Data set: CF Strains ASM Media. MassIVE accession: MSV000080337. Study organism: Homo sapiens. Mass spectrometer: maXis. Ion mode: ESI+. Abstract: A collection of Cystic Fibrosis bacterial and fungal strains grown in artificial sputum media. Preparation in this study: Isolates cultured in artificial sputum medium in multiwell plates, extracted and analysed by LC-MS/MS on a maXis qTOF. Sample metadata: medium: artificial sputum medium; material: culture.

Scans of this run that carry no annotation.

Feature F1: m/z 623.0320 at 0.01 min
289.943 (17) / 331.954 (15) / 391.973 (10) / 393.973 (12) / 413.973 (19) / 414.985 (10) /
415.980 (16) / 455.988 (26) / 475.998 (12) / 477.992 (27) / 540.009 (59) / 541.008 (11) /
558.016 (23) / 623.030 (100)

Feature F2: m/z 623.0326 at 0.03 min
274.931 (10) / 289.946 (14) / 331.956 (8) / 351.971 (11) / 393.973 (22) / 413.981 (9) /
455.995 (21) / 457.978 (13) / 475.990 (19) / 477.990 (36) / 540.007 (100) / 541.007 (13) /
558.020 (36) / 623.035 (73)

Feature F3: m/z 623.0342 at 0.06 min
331.954 (19) / 351.957 (22) / 353.958 (14) / 391.975 (14) / 393.973 (24) / 413.984 (17) /
415.971 (25) / 455.993 (20) / 475.992 (14) / 477.991 (19) / 540.006 (91) / 541.007 (14) /
558.016 (13) / 623.035 (100)

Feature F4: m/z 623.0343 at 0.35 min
114.892 (15) / 164.934 (14) / 268.986 (16) / 290.928 (18) / 373.965 (18) / 442.806 (15) /
455.985 (19) / 475.993 (22) / 477.988 (32) / 496.012 (15) / 540.007 (65) / 541.010 (16) /
558.015 (22) / 623.034 (100)

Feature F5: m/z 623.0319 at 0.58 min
112.895 (10) / 247.996 (11) / 289.952 (16) / 351.959 (15) / 393.972 (24) / 413.979 (26) /
455.992 (15) / 475.995 (27) / 477.990 (27) / 540.008 (73) / 541.011 (33) / 558.016 (34) /
559.021 (10) / 623.034 (100)

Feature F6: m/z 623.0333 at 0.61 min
125.990 (12) / 331.953 (12) / 353.954 (14) / 393.970 (20) / 413.980 (18) / 415.983 (14) /
455.988 (23) / 457.986 (12) / 475.994 (25) / 477.989 (32) / 540.008 (100) / 541.006 (20) /
558.015 (40) / 623.032 (66)

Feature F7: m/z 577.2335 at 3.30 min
111.076 (11) / 129.102 (12) / 201.130 (23) / 207.124 (12) / 220.933 (11) / 247.120 (13) /
255.998 (11) / 270.109 (12) / 286.156 (11) / 330.166 (11) / 405.207 (13) / 422.768 (12) /
447.175 (15) / 577.235 (100)

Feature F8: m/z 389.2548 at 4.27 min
120.082 (12) / 122.053 (9) / 149.024 (43) / 159.082 (9) / 193.142 (9) / 199.949 (10) /
201.024 (10) / 202.110 (19) / 205.133 (11) / 216.122 (13) / 248.031 (10) / 256.966 (10) /
303.213 (9) / 389.254 (100)

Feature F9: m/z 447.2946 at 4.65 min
100.981 (12) / 134.068 (11) / 137.052 (16) / 149.025 (15) / 172.993 (12) / 181.088 (14) /
207.086 (14) / 228.982 (11) / 248.955 (16) / 268.816 (12) / 285.181 (12) / 302.119 (13) /
305.202 (11) / 447.293 (100)

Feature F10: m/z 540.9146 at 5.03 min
153.003 (24) / 202.952 (13) / 210.069 (34) / 211.075 (13) / 352.951 (65) / 353.953 (12) /
354.948 (100) / 379.035 (60) / 380.037 (15) / 381.032 (67) / 382.038 (13) / 446.918 (12) /
538.917 (18) / 540.914 (41)

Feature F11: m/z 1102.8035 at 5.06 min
538.920 (7) / 539.914 (7) / 540.915 (37) / 541.915 (26) / 542.912 (42) / 543.911 (18) /
544.914 (11) / 560.899 (46) / 561.904 (7) / 562.895 (100) / 562.964 (7) / 563.897 (32) /
564.895 (41) / 565.899 (10)

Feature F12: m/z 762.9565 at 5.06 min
612.886 (39) / 613.886 (18) / 614.884 (56) / 615.875 (16) / 616.933 (17) / 632.896 (30) /
668.907 (27) / 670.906 (100) / 670.992 (19) / 671.922 (22) / 672.902 (39) / 687.920 (19) /
690.920 (21) / 711.926 (18)

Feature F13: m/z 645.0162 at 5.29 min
109.107 (61) / 138.056 (61) / 191.069 (56) / 208.961 (61) / 219.019 (55) / 303.140 (59) /
307.195 (62) / 321.165 (57) / 371.219 (60) / 413.261 (100) / 415.264 (56) / 506.127 (59) /
642.441 (55) / 645.022 (79)

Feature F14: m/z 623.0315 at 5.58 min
155.071 (18) / 331.957 (24) / 351.961 (17) / 353.952 (13) / 373.962 (15) / 393.976 (13) /
413.980 (16) / 455.992 (15) / 475.999 (18) / 477.990 (30) / 540.008 (87) / 558.017 (17) /
621.417 (68) / 623.034 (100)

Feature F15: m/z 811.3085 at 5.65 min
344.982 (10) / 365.200 (9) / 371.844 (11) / 391.186 (8) / 409.151 (12) / 410.159 (9) /
424.822 (9) / 425.138 (100) / 425.178 (18) / 426.140 (36) / 427.131 (13) / 427.169 (9) /
428.127 (8) / 642.905 (8)

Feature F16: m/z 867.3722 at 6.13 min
253.961 (6) / 351.328 (5) / 402.954 (5) / 437.194 (13) / 438.196 (6) / 451.183 (6) /
453.169 (100) / 454.174 (39) / 455.171 (18) / 603.544 (6) / 674.168 (5) / 746.087 (5) /
753.418 (5) / 769.065 (7)

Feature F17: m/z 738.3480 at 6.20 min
123.111 (9) / 184.077 (15) / 247.073 (8) / 326.341 (9) / 333.076 (8) / 344.742 (9) /
350.933 (10) / 406.485 (9) / 437.195 (100) / 438.198 (12) / 621.360 (9) / 639.437 (9) /
644.013 (25) / 668.883 (9)

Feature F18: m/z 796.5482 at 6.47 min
117.091 (21) / 203.177 (21) / 233.167 (24) / 263.121 (22) / 336.156 (29) / 451.175 (23) /
456.103 (27) / 491.352 (24) / 510.331 (22) / 567.353 (22) / 702.298 (20) / 736.210 (21) /
737.316 (22) / 796.545 (100)

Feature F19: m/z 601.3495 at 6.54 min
168.071 (14) / 221.110 (15) / 228.983 (14) / 246.986 (31) / 269.211 (14) / 282.279 (25) /
292.115 (13) / 310.848 (14) / 322.270 (26) / 323.160 (100) / 323.218 (21) / 324.165 (16) /
339.292 (18) / 598.392 (14)

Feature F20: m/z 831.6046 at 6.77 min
117.093 (25) / 168.097 (9) / 175.136 (14) / 184.074 (100) / 185.076 (11) / 313.239 (14) /
347.183 (10) / 424.184 (12) / 441.303 (10) / 611.293 (10) / 624.784 (11) / 666.207 (9) /
743.033 (11) / 811.697 (10)

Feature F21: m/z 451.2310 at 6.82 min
88.037 (10) / 133.067 (10) / 141.131 (8) / 146.057 (8) / 190.981 (8) / 200.939 (8) /
264.266 (8) / 302.106 (9) / 344.141 (8) / 417.325 (9) / 428.180 (9) / 428.361 (10) /
449.376 (18) / 451.232 (100)

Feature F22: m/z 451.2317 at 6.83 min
91.052 (4) / 98.982 (4) / 105.075 (4) / 126.096 (4) / 132.044 (6) / 152.080 (4) /
301.132 (5) / 313.274 (5) / 353.201 (4) / 393.867 (5) / 406.240 (5) / 448.269 (4) /
449.373 (13) / 451.232 (100)

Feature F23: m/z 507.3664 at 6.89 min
135.115 (15) / 154.134 (10) / 163.068 (10) / 192.076 (11) / 202.968 (11) / 214.859 (10) /
265.177 (100) / 266.181 (26) / 267.189 (10) / 271.165 (17) / 301.144 (11) / 307.199 (10) /
313.179 (11) / 415.220 (11)

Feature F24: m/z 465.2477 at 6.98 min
120.084 (4) / 123.120 (5) / 198.966 (5) / 220.050 (4) / 265.177 (10) / 267.161 (17) /
268.157 (5) / 281.297 (5) / 288.940 (5) / 299.152 (11) / 352.854 (4) / 389.242 (4) /
463.267 (4) / 465.247 (100)

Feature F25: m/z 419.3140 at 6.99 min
98.986 (13) / 105.976 (13) / 125.002 (14) / 130.073 (13) / 185.077 (11) / 186.098 (11) /
191.110 (14) / 196.936 (14) / 221.154 (100) / 222.156 (18) / 255.039 (11) / 264.147 (12) /
279.965 (11) / 373.240 (13)

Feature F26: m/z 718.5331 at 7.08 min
146.983 (13) / 184.072 (11) / 254.182 (6) / 321.146 (7) / 321.240 (8) / 421.233 (100) /
422.238 (29) / 422.291 (8) / 423.234 (12) / 425.724 (6) / 575.505 (6) / 576.504 (6) /
577.519 (19) / 578.515 (6)

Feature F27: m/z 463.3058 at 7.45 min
108.022 (11) / 111.042 (9) / 130.066 (12) / 147.121 (10) / 184.076 (12) / 223.139 (21) /
246.927 (10) / 261.161 (11) / 266.076 (12) / 319.284 (9) / 337.736 (10) / 377.197 (10) /
461.310 (11) / 463.304 (100)

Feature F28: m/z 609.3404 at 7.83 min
133.083 (8) / 184.074 (15) / 196.863 (7) / 209.103 (8) / 241.160 (9) / 255.172 (7) /
304.144 (7) / 311.260 (11) / 313.918 (7) / 331.182 (8) / 395.147 (8) / 447.311 (7) /
515.274 (7) / 609.344 (100)

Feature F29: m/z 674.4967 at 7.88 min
184.077 (25) / 264.125 (9) / 299.211 (9) / 301.226 (9) / 316.227 (9) / 321.239 (21) /
325.293 (9) / 365.216 (10) / 371.308 (10) / 375.300 (11) / 376.247 (100) / 376.324 (11) /
377.253 (57) / 379.240 (11)

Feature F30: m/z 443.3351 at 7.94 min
93.072 (9) / 97.063 (9) / 99.055 (9) / 102.089 (14) / 112.113 (12) / 147.053 (8) /
154.063 (8) / 203.104 (8) / 210.121 (9) / 264.271 (9) / 340.330 (17) / 353.227 (9) /
400.233 (9) / 443.337 (100)
